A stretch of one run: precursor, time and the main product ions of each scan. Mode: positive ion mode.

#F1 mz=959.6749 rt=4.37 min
**MAJOR, > 30 %** 184.0744 / 275.1029 / 382.9917 / 479.1757 / 480.1736
**MODERATE, 5–30 %** 110.0581 / 175.0737 / 176.0812 / 204.0621 / 205.0878 / 205.1142 / 220.0889 / 220.9076 / 229.0932 / 230.0839 / 232.1307 / 247.1060 / 276.1227 / 344.0513 / 456.0651 / 472.1290 / 476.1518 / 486.1008 / 495.1911 / 502.1510 / 508.1047 / 692.1601 / 771.6418

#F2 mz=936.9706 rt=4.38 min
**MAJOR, > 30 %** 469.1189 / 472.1283 / 488.1084 / 489.1008
**MODERATE, 5–30 %** 136.0052 / 270.2422 / 278.1682 / 341.1117 / 371.0334 / 371.0602 / 405.0919 / 442.4901 / 473.1565 / 485.1797 / 488.1786 / 490.1091 / 491.2087 / 493.2001 / 506.0521 / 581.9976 / 583.5736 / 594.1650 / 607.2132 / 627.5074 / 691.0400 / 700.0945 / 743.0522 / 923.2351

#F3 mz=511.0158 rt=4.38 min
**MAJOR, > 30 %** 110.0623 / 120.0423 / 144.0734 / 153.0430 / 161.0941 / 162.0538 / 163.0577 / 166.0422 / 172.0349 / 178.0516 / 179.9715 / 181.9661 / 190.0316 / 192.0270 / 199.0456 / 203.1076 / 205.0844 / 218.7505 / 227.9950 / 244.8916 / 265.0781 / 310.0215 / 353.9979 / 381.7248 / 382.9911 / 384.7912 / 384.9852 / 486.0964

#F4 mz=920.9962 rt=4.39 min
**MAJOR, > 30 %** 472.1331
**MODERATE, 5–30 %** 343.0537 / 473.1358 / 474.1314

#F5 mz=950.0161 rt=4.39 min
**MAJOR, > 30 %** 472.1321 / 473.1383
**MODERATE, 5–30 %** 138.9573 / 191.0025 / 211.1988 / 211.8675 / 252.1076 / 295.0472 / 324.3193 / 339.9990 / 343.0495 / 344.0547 / 373.0399 / 390.0600 / 400.0248 / 423.4006 / 437.1186 / 469.1166 / 469.1474 / 471.0758 / 471.9618 / 474.1302 / 475.2188 / 488.1173 / 508.0736 / 551.5529 / 636.1725 / 668.0676

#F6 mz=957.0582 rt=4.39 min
**MAJOR, > 30 %** 204.0630 / 205.0866 / 231.1052 / 433.1759 / 479.1787 / 480.1855
**MODERATE, 5–30 %** 146.0623 / 147.0681 / 160.0705 / 162.0498 / 175.0869 / 201.1066 / 230.0807 / 230.1048 / 232.0995 / 246.2641 / 247.1123 / 276.1216 / 309.9901 / 330.1192 / 369.7696 / 434.0655 / 434.2008 / 472.1326 / 472.3034 / 481.1909 / 502.2494 / 812.6311

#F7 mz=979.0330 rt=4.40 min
**MAJOR, > 30 %** 501.1650
**MODERATE, 5–30 %** 175.0871 / 197.0599 / 205.0687 / 225.0476 / 226.0549 / 243.0638 / 299.0744 / 318.1056 / 324.0900 / 330.0867 / 381.0371 / 386.0339 / 443.2359 / 472.1332 / 474.1651 / 484.1591 / 502.1609 / 503.0928 / 503.2535 / 509.1104 / 535.1371 / 557.1245 / 701.0221 / 734.7375 / 741.7139 / 742.1957 / 765.0938

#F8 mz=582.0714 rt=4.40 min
**MAJOR, > 30 %** 236.0908 / 248.0830 / 258.0888 / 395.1136 / 410.1335 / 438.1252 / 495.1821
**MODERATE, 5–30 %** 109.0483 / 128.1222 / 150.9599 / 175.0502 / 177.1048 / 205.0801 / 224.1915 / 237.0949 / 238.0971 / 254.0627 / 255.0643 / 259.0918 / 276.0817 / 291.0986 / 299.1019 / 373.0913 / 396.1253 / 439.1280 / 496.1895 / 497.2004 / 535.1446

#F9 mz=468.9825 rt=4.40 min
**MAJOR, > 30 %** 343.0545
**MODERATE, 5–30 %** 111.9180 / 156.0368 / 181.1590 / 188.0107 / 190.0273 / 206.0348 / 224.8923 / 226.0519 / 251.1542 / 255.1157 / 295.0603 / 295.1053 / 297.0746 / 298.1149 / 344.0484 / 346.2108 / 350.0878 / 361.6627 / 371.0507 / 384.3192 / 396.7316 / 406.1143 / 425.1223 / 432.1478 / 439.1571 / 454.1222 / 455.1180

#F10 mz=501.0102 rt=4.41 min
**MAJOR, > 30 %** 131.0471 / 146.0583 / 154.9895 / 162.0527 / 168.0436 / 172.9919 / 174.0913 / 175.0845 / 197.0715 / 198.0664 / 200.0298 / 204.0668 / 215.0808 / 228.0703 / 231.1028 / 232.0642 / 233.9995 / 241.0419 / 243.0742 / 247.1050 / 253.0978 / 255.0997 / 260.0153 / 261.1044 / 314.0825 / 383.0913 / 390.1077 / 435.1373

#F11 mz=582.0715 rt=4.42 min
**MAJOR, > 30 %** 203.0803 / 237.0952 / 248.0846 / 254.0608 / 258.0866 / 395.1209 / 438.1238 / 495.1813 / 496.1868
**MODERATE, 5–30 %** 128.1065 / 146.0225 / 198.0699 / 204.0857 / 236.0889 / 238.1048 / 276.0809 / 277.0826 / 291.0889 / 292.0920 / 341.0983 / 345.1566 / 396.1204 / 397.1180 / 410.1214 / 437.1368 / 439.1248 / 498.2020 / 535.1492

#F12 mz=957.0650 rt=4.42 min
**MAJOR, > 30 %** 146.0570 / 203.1126 / 204.0646 / 479.1799
**MODERATE, 5–30 %** 120.9293 / 155.8008 / 162.0515 / 174.1062 / 175.0862 / 201.0936 / 204.9463 / 205.0852 / 206.0825 / 231.0975 / 247.1080 / 248.1041 / 299.0986 / 373.1030 / 433.2161 / 461.1737 / 462.1809 / 472.1334 / 478.8923 / 480.1823 / 599.2022 / 603.8737 / 681.6345 / 775.0243

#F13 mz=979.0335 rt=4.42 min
**MAJOR, > 30 %** 501.1604 / 502.1676
**MODERATE, 5–30 %** 164.0327 / 181.0520 / 247.0988 / 254.1216 / 282.0724 / 297.0712 / 300.0149 / 365.9753 / 387.0280 / 404.3036 / 410.9175 / 472.1162 / 477.9215 / 503.1791 / 523.1589 / 532.5464 / 536.1441 / 613.0492 / 624.0030 / 648.5513 / 672.3495 / 703.2004 / 756.0869 / 781.0421 / 846.1781 / 911.2590

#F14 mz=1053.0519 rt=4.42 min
**MAJOR, > 30 %** 472.1313 / 473.1392 / 604.2266
**MODERATE, 5–30 %** 122.0613 / 214.0375 / 251.1069 / 255.1188 / 360.0787 / 371.0568 / 387.9447 / 432.1356 / 435.9835 / 447.0699 / 466.4609 / 475.1283 / 482.8945 / 503.0617 / 555.0972 / 563.1351 / 605.2358 / 610.1059 / 613.1034 / 635.1542 / 745.1106 / 767.1929 / 887.1246 / 949.5454 / 1045.2725

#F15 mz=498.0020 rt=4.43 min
**MAJOR, > 30 %** 158.0346 / 186.0809 / 200.0692 / 201.0952 / 206.0818 / 212.0617 / 213.0330 / 217.0614 / 229.1717 / 230.1188 / 232.0551 / 233.0688 / 250.0673 / 254.1057 / 256.0319 / 269.0692 / 273.0738 / 297.0987 / 298.3659 / 299.0984 / 300.0961 / 379.1049 / 386.0693 / 407.9575 / 417.1418 / 433.1705 / 479.1754 / 491.1474

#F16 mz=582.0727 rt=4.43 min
**MAJOR, > 30 %** 203.0833 / 236.0831 / 237.0941 / 248.0850 / 254.0616 / 258.0863 / 276.0786 / 395.1193 / 396.1172 / 438.1266 / 495.1823
**MODERATE, 5–30 %** 146.0243 / 176.0606 / 199.0737 / 201.0292 / 231.0424 / 238.1026 / 252.0917 / 260.0183 / 291.0902 / 319.1002 / 361.0266 / 410.1259 / 439.1230 / 496.1759 / 497.1748 / 517.1260 / 537.1302

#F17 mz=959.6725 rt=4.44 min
**MAJOR, > 30 %** 479.1811 / 480.1840
**MODERATE, 5–30 %** 146.0597 / 148.0711 / 149.0658 / 154.0616 / 174.0776 / 175.0845 / 176.0865 / 204.0612 / 204.1086 / 205.0894 / 206.0959 / 220.0801 / 230.1024 / 231.0974 / 247.0641 / 247.1083 / 248.1107 / 276.1040 / 312.9475 / 433.1742 / 435.4887 / 436.6940 / 479.0835 / 507.5127 / 609.1225 / 635.6051

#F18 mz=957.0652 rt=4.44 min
**MAJOR, > 30 %** 146.0578 / 204.0679 / 479.1801
**MODERATE, 5–30 %** 139.0581 / 146.1063 / 147.0705 / 175.0854 / 184.0754 / 187.0811 / 203.1128 / 205.0881 / 230.1044 / 231.1036 / 247.1025 / 248.1148 / 257.0957 / 284.1283 / 342.1822 / 343.0701 / 354.3083 / 373.1180 / 404.9277 / 428.0242 / 433.1802 / 440.5121 / 480.1837 / 481.1859 / 523.1451

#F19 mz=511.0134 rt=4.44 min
**MAJOR, > 30 %** 95.0874 / 100.0370 / 108.0401 / 134.0694 / 142.0737 / 156.1238 / 161.0955 / 162.0524 / 164.0351 / 174.0843 / 190.0457 / 205.0861 / 218.0505 / 223.0812 / 227.0043 / 231.1008 / 240.8996 / 253.0912 / 277.1269 / 414.5075 / 433.1038 / 433.1743
**MODERATE, 5–30 %** 110.0727 / 158.1021 / 166.0474 / 167.0517 / 173.1593 / 357.1912

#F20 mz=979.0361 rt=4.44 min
**MAJOR, > 30 %** 501.1622 / 502.1681
**MODERATE, 5–30 %** 134.9951 / 155.0340 / 176.1842 / 205.1741 / 243.0575 / 248.0380 / 276.1140 / 277.0175 / 297.0949 / 299.0850 / 299.8457 / 300.0974 / 345.2707 / 347.9571 / 373.2719 / 418.6917 / 479.1864 / 480.1601 / 503.1686 / 505.1745 / 517.1362 / 555.0920 / 643.8961 / 702.1710 / 831.1973 / 853.6622

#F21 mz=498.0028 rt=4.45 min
**MAJOR, > 30 %** 109.9892 / 146.0580 / 149.8078 / 152.0328 / 158.0585 / 174.0891 / 177.0889 / 178.0542 / 180.2199 / 186.0601 / 186.8553 / 197.0642 / 198.0641 / 204.0642 / 205.0864 / 206.0831 / 226.0368 / 230.0866 / 231.0408 / 243.0637 / 254.0945 / 259.9958 / 271.0969 / 287.0747 / 299.0897 / 318.0803 / 320.0786 / 435.1246

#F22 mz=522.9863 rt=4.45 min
**MAJOR, > 30 %** 145.0761 / 157.0453 / 188.0870 / 214.0573 / 253.1013 / 265.0544 / 274.0739 / 339.9291 / 491.7691
**MODERATE, 5–30 %** 160.0928 / 212.0702 / 219.0538 / 229.9133 / 231.0887 / 241.9820 / 246.0891 / 247.0203 / 248.1007 / 252.0186 / 254.0928 / 263.0276 / 275.0303 / 295.1462 / 396.4861 / 406.0820 / 432.0317 / 439.0638 / 454.9352

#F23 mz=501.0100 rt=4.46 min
**MAJOR, > 30 %** 146.0607 / 158.9691 / 162.0580 / 197.0933 / 215.0923 / 223.9590 / 225.0654 / 233.1324 / 254.1023 / 299.0845 / 300.0951 / 379.9072 / 491.1470
**MODERATE, 5–30 %** 103.0392 / 121.0659 / 148.0639 / 160.0450 / 166.0422 / 181.0476 / 197.1269 / 231.0474 / 232.0488 / 242.0036 / 253.0885 / 253.9215 / 302.0866 / 435.1259 / 436.1120

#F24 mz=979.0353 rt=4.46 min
**MAJOR, > 30 %** 501.1601 / 502.1649
**MODERATE, 5–30 %** 146.0534 / 174.0903 / 197.0710 / 198.0781 / 231.1008 / 297.0676 / 297.0916 / 299.0868 / 301.0635 / 346.1736 / 434.1851 / 444.6950 / 456.5370 / 481.1855 / 488.7372 / 501.0501 / 503.1710 / 504.1779 / 523.1432 / 651.8298 / 687.2104 / 692.1130 / 712.2006 / 900.1295 / 906.2903 / 977.2437

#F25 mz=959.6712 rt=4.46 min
**MAJOR, > 30 %** 231.1021 / 275.1062 / 479.1776 / 480.1849
**MODERATE, 5–30 %** 146.0656 / 147.0678 / 148.9589 / 174.0916 / 175.0870 / 181.7783 / 181.8561 / 186.0925 / 195.0756 / 204.0642 / 221.0940 / 230.0991 / 232.1064 / 247.1189 / 260.1017 / 335.1428 / 400.7175 / 424.1378 / 434.2312 / 662.1133 / 673.0613 / 712.6733 / 783.0896 / 815.2825

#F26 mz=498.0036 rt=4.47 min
**MAJOR, > 30 %** 96.0427 / 140.1445 / 146.0576 / 166.0465 / 174.0509 / 197.0710 / 203.1181 / 205.0812 / 210.0693 / 224.1139 / 229.8560 / 241.0324 / 255.1313 / 270.0558 / 281.0703 / 294.9856 / 299.0908 / 317.0946 / 318.1019 / 318.1587 / 355.0204 / 414.2482 / 420.1182 / 435.1079 / 443.9986 / 463.7693 / 470.1085 / 479.1183

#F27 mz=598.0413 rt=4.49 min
**MAJOR, > 30 %** 218.0946 / 242.0285 / 259.0929 / 279.0619 / 296.1970 / 376.0958 / 411.0906 / 454.0189 / 454.1057 / 511.1529 / 512.1567
**MODERATE, 5–30 %** 125.0121 / 128.1109 / 146.0294 / 154.0641 / 184.0690 / 203.0858 / 258.0808 / 276.1008 / 283.8466 / 292.0804 / 332.2198 / 375.0891 / 377.1078 / 379.0039 / 385.0920 / 413.0862 / 426.1159

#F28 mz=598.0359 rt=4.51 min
**MAJOR, > 30 %** 136.0748 / 200.2577 / 203.0819 / 219.0420 / 237.0261 / 247.0391 / 253.0615 / 254.0578 / 258.0881 / 261.3293 / 264.0551 / 266.0511 / 276.1106 / 292.0695 / 307.0679 / 329.0672 / 335.0698 / 345.1524 / 383.0987 / 411.0802 / 413.0906 / 455.0862 / 456.0915 / 511.1501 / 512.1459 / 513.1544 / 514.1431 / 515.5928

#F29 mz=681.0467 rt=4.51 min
**MAJOR, > 30 %** 175.0838 / 186.0861 / 204.0656 / 209.0695 / 210.9702 / 221.0940 / 242.9178 / 259.0948 / 274.1101 / 289.0981 / 343.0663 / 448.8850 / 521.8981
**MODERATE, 5–30 %** 160.0777 / 164.0555 / 186.0505 / 203.0784 / 205.0657 / 214.0802 / 257.0964 / 311.0000 / 316.9847 / 345.9699 / 491.1337 / 526.8019 / 600.7567 / 600.9275 / 644.8104

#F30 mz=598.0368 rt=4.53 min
**MAJOR, > 30 %** 203.0825 / 218.0977 / 264.0585 / 454.0952 / 456.0931 / 511.1519 / 512.1543 / 513.1484
**MODERATE, 5–30 %** 146.0240 / 184.0662 / 204.0842 / 219.0998 / 240.0541 / 242.0396 / 252.0516 / 253.0607 / 254.0595 / 258.0842 / 259.0876 / 270.0335 / 292.0505 / 307.0628 / 329.0780 / 345.1553 / 411.0895 / 413.0813 / 426.1047 / 455.0942

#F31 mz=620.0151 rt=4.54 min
**MAJOR, > 30 %** 140.0880 / 143.0718 / 158.9591 / 224.9789 / 242.0564 / 253.0755 / 260.0922 / 269.3205 / 271.1232 / 283.1235 / 284.1351 / 288.8952 / 295.8580 / 326.1750 / 327.9530 / 367.1316 / 368.1390 / 369.1268 / 386.8907 / 412.0154 / 412.5084 / 436.8647 / 450.8354 / 468.8580 / 492.8909 / 514.1659 / 611.7387 / 618.1944

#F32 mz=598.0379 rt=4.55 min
**MAJOR, > 30 %** 184.0639 / 203.0818 / 218.0970 / 242.0351 / 252.0562 / 258.0870 / 264.0563 / 411.0891 / 454.0936 / 511.1511 / 513.1515
**MODERATE, 5–30 %** 130.0649 / 146.0244 / 204.0813 / 219.1043 / 253.0651 / 254.0717 / 259.0934 / 292.0534 / 309.0601 / 412.0929 / 413.0879 / 426.1006 / 455.0914 / 456.0953 / 457.0847 / 512.1546 / 514.1534

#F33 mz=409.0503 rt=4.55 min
**MAJOR, > 30 %** 107.0603 / 135.0551 / 353.1114
**MODERATE, 5–30 %** 108.0625 / 122.0810 / 135.0286 / 135.9704 / 136.0635 / 137.0643 / 161.0613 / 165.0743 / 190.0565 / 191.0727 / 205.9046 / 218.0623 / 219.0642 / 219.1452 / 231.0647 / 232.0692 / 259.0641 / 287.1261 / 307.1198 / 315.1126 / 325.1154 / 352.6918 / 354.1215
**MINOR, ≤ 5 %** 174.0720 / 359.2292

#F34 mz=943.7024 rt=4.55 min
**MAJOR, > 30 %** 214.8881 / 234.0238 / 288.0434 / 349.1685 / 360.8607 / 399.8973 / 401.9138 / 454.1759 / 462.8227 / 464.1338 / 481.3385 / 501.0324 / 516.4113 / 537.3922 / 588.7972 / 603.1693 / 610.8235 / 620.2051 / 621.1870 / 654.8665 / 656.6860 / 668.0933 / 682.0291 / 685.0576 / 696.4554 / 736.4053 / 754.1777 / 874.7839

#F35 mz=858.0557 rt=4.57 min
**MAJOR, > 30 %** 132.9862 / 134.0856 / 208.8078 / 273.8566 / 282.9387 / 409.8810 / 498.8652 / 580.8701 / 604.1913 / 620.1910 / 620.3638 / 623.2224 / 683.8131 / 741.1008
**MODERATE, 5–30 %** 411.4096 / 534.2607 / 549.2230 / 559.7112 / 600.1133 / 611.0941 / 622.1943 / 623.7293 / 643.3560 / 648.0443 / 684.6461 / 714.8217 / 777.0531 / 846.5193

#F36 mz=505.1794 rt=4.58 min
**MAJOR, > 30 %** 131.0106 / 164.9592 / 169.0978 / 226.1985 / 252.9330 / 268.9254 / 271.0215 / 296.7144 / 310.3826 / 314.1599 / 318.9047 / 320.8625 / 320.8982 / 322.0294 / 343.2618 / 396.3708 / 405.4286 / 417.7027 / 427.4810 / 450.6960 / 461.8512 / 475.6526 / 497.8255 / 497.9587 / 501.4824 / 501.8658

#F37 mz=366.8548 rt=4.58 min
**MAJOR, > 30 %** 275.0016 / 318.9618 / 320.9592 / 322.9546
**MODERATE, 5–30 %** 140.0103 / 159.9493 / 171.9723 / 178.0277 / 178.0675 / 179.0143 / 182.9528 / 194.0861 / 195.0923 / 202.0530 / 208.9507 / 226.0728 / 234.2917 / 235.9274 / 239.0335 / 261.9507 / 272.0354 / 272.9986 / 282.9955 / 310.9755 / 319.9641 / 323.9573 / 336.9597 / 346.9615

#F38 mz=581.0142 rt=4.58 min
**MAJOR, > 30 %** 102.0927 / 115.0387 / 132.9885 / 171.0705 / 190.0285 / 192.0298 / 194.1095 / 194.1344 / 217.9300 / 218.0270 / 233.1355 / 243.0203 / 261.1107 / 274.0707 / 277.0673 / 278.9622 / 304.1449 / 305.9559 / 321.0729 / 322.8406 / 341.1449 / 357.1424 / 376.2000 / 379.1434 / 390.1126 / 432.1481 / 439.8858 / 449.1129

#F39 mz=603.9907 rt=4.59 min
**MAJOR, > 30 %** 133.0826 / 162.0859 / 202.0502 / 234.8068 / 239.0251 / 243.1227 / 255.1154 / 256.0763 / 258.0228 / 299.0674 / 320.8661 / 324.2081 / 327.0453 / 332.0856 / 340.1090 / 343.0534 / 352.8413 / 371.0412 / 374.9272 / 375.9028 / 386.1472 / 418.9157 / 455.1136 / 459.2116 / 460.2529 / 474.0913 / 478.2084 / 490.5518

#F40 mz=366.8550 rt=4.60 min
**MAJOR, > 30 %** 103.0291 / 138.0077 / 153.0923 / 167.0722 / 173.9852 / 176.9140 / 178.1286 / 181.9554 / 183.9597 / 194.0816 / 203.0698 / 205.0771 / 207.0656 / 229.0520 / 234.1241 / 239.0435 / 246.9984 / 267.0453 / 270.8839 / 272.9990 / 273.9941 / 275.0038 / 295.8304 / 308.9751 / 318.9577 / 319.9666 / 320.9601 / 323.9679

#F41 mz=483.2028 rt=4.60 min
**MAJOR, > 30 %** 119.0673 / 130.0668 / 146.9978 / 157.0851 / 160.0857 / 161.0867 / 187.0865 / 222.9118 / 236.9556 / 241.1089 / 252.9772 / 261.0784 / 282.8013 / 289.1082 / 306.0359 / 313.9693 / 337.2739 / 339.9510 / 368.9087 / 371.9425 / 441.1429 / 463.2121
**MODERATE, 5–30 %** 141.8247 / 156.0318 / 198.1033 / 343.8446

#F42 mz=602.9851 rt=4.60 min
**MAJOR, > 30 %** 132.0720 / 139.8689 / 203.0755 / 243.9115 / 255.1121 / 269.0428 / 277.1400 / 287.1320 / 296.0769 / 318.8584 / 341.0565 / 343.0589 / 375.1274 / 433.6589 / 442.7412 / 457.0899 / 460.8378 / 474.1014 / 481.8099 / 493.2928 / 495.1821 / 513.1518 / 522.1072 / 547.1815 / 559.0236 / 596.1216 / 601.3660
**MODERATE, 5–30 %** 354.8741

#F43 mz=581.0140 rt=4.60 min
**MAJOR, > 30 %** 102.0898 / 132.9311 / 149.0487 / 190.0311 / 191.0365 / 214.0835 / 265.1039 / 316.8925 / 373.0219 / 390.8663 / 499.8745 / 566.3365
**MODERATE, 5–30 %** 106.0468 / 159.0971 / 175.0316 / 247.1110 / 258.0802 / 269.9413 / 273.0663 / 291.0811 / 321.0789 / 323.0730 / 417.2145 / 426.0869 / 453.5565 / 485.2235 / 492.9923 / 578.5648

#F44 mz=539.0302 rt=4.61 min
**MAJOR, > 30 %** 265.0986
**MODERATE, 5–30 %** 103.0553 / 104.0518 / 131.0493 / 140.1704 / 146.0232 / 149.0220 / 158.9691 / 163.0481 / 173.0519 / 215.1214 / 225.0355 / 225.0743 / 244.0545 / 245.0411 / 247.1110 / 255.0517 / 258.9666 / 262.9017 / 266.1055 / 293.0913 / 299.9353 / 331.8534 / 342.8083 / 355.1666 / 364.8488 / 451.4820 / 463.1950

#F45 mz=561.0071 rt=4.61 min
**MAJOR, > 30 %** 133.9818 / 190.1013 / 218.9183 / 232.1276 / 273.0567 / 274.8949 / 291.1592 / 301.0980 / 323.6850 / 349.0977 / 366.8016 / 418.1246 / 447.2503 / 463.2292 / 464.1129 / 478.1864 / 508.1091 / 526.3452 / 557.8948
**MODERATE, 5–30 %** 238.0782 / 283.0724 / 304.9992 / 359.9083 / 465.1239 / 465.1560 / 473.1772 / 485.2191 / 487.2247

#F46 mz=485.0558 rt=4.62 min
**MAJOR, > 30 %** 211.0829 / 212.0813
**MODERATE, 5–30 %** 130.8443 / 133.0642 / 133.0826 / 148.0566 / 156.0392 / 159.8285 / 178.0197 / 185.8609 / 191.1152 / 213.0955 / 229.0600 / 239.0743 / 241.1173 / 251.1225 / 254.0983 / 256.1113 / 287.1264 / 291.7335 / 346.1329 / 354.1511 / 397.0764 / 407.4025 / 453.9128 / 464.2269 / 465.2062 / 478.3954

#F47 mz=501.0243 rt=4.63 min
**MAJOR, > 30 %** 97.9913 / 121.0387 / 133.0481 / 191.1152 / 223.1496 / 226.0308 / 240.9892 / 278.8956 / 309.8498 / 311.1263 / 311.1649 / 319.7796 / 335.8463 / 345.1042 / 381.2894 / 430.7506 / 435.2312 / 446.1736 / 463.2124
**MODERATE, 5–30 %** 189.0955 / 407.8124 / 427.6969

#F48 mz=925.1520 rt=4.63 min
**MAJOR, > 30 %** 463.2201 / 464.2242 / 922.0121
**MODERATE, 5–30 %** 189.1016 / 191.1150 / 321.9225 / 677.9711 / 789.9803 / 923.0076
**MINOR, ≤ 5 %** 188.0717 / 248.9216

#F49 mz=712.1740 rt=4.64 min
**MAJOR, > 30 %** 482.1936 / 485.2034 / 486.2063
**MODERATE, 5–30 %** 186.0210 / 206.0245 / 212.0876 / 219.1127 / 247.1204 / 258.0451 / 267.1397 / 275.0500 / 345.1264 / 358.8595 / 368.8667 / 372.8835 / 403.0475 / 463.2208 / 477.8340 / 482.6952 / 483.1995 / 484.2026 / 484.2727 / 487.2059 / 501.1792 / 502.1850 / 519.1873 / 555.1623 / 579.1779

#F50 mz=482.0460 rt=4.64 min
**MAJOR, > 30 %** 146.0606 / 211.0830 / 269.1000 / 355.1517
**MODERATE, 5–30 %** 110.0790 / 122.0590 / 125.9552 / 160.0894 / 189.0990 / 190.1050 / 205.1684 / 232.1148 / 233.0838 / 241.0638 / 248.0819 / 251.0972 / 260.0938 / 260.1403 / 261.0913 / 264.7315 / 271.0706 / 319.1357 / 346.1255 / 354.1369 / 367.1171 / 403.3753 / 435.2229 / 463.2254

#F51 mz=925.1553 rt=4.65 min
**MAJOR, > 30 %** 463.2221 / 464.2242 / 922.0061
**MODERATE, 5–30 %** 191.1169 / 465.2301 / 923.0099
**MINOR, ≤ 5 %** 189.1020 / 355.1656 / 485.2039 / 789.9871

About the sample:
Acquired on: maXis
Study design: Spectral library of NIH Natural Product Library compounds, each acquired as a single pure compound at 10 µM in methanol by LC-MS/MS. There is no biological comparison; the runs serve as reference spectra.
Run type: standard
Method: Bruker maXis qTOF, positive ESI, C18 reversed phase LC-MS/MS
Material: natural product library compound MLS001075556
Title: NIH Natural Products Library
Repository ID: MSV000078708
